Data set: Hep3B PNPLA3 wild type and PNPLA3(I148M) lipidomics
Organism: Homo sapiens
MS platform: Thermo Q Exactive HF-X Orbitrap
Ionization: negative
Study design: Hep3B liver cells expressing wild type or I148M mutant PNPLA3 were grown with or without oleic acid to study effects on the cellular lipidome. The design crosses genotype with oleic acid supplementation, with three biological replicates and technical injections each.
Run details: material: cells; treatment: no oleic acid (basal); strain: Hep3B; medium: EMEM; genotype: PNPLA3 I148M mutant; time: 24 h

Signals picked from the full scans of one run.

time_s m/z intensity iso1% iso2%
48 380.0825 5.3e4 - -
48 357.0554 4.0e4 - -
49 222.9780 4.5e4 - -
50 215.8682 2.4e5 - -
50 217.8653 1.6e5 - -
52 384.9354 3.8e5 - -
52 267.0736 3.1e5 8 -
52 306.9191 2.3e5 - -
52 238.9315 2.2e5 - -
52 264.9344 2.0e5 - -
52 242.9434 1.8e5 7 -
52 312.0951 1.8e5 - -
52 332.9219 1.6e5 - -
52 374.9067 1.2e5 - -
52 400.9092 1.1e5 - -
52 243.0619 1.1e5 15 -
52 213.9635 1.1e5 - -
52 231.9918 8.8e4 - -
52 510.8816 7.6e4 - -
52 217.9762 7.3e4 - -
52 308.9160 7.2e4 - -
52 442.8938 6.7e4 - -
52 302.1011 6.1e4 - -
52 240.9283 5.9e4 - -
52 578.8688 5.3e4 - -
52 214.3879 4.3e4 - -
52 335.0607 4.2e4 - -
52 255.9359 3.9e4 - -
53 202.9284 2.4e5 - -
53 452.9228 1.5e5 - -
53 520.9102 1.2e5 - -
53 369.0439 1.2e5 22 -
53 226.9657 1.1e5 - -
53 214.0481 7.5e4 - -
53 468.8965 6.5e4 - -
53 298.9430 6.5e4 - -
53 604.8720 5.4e4 - -
53 646.8571 4.1e4 - -
53 294.9531 3.9e4 - -
54 248.9021 1.4e5 - -
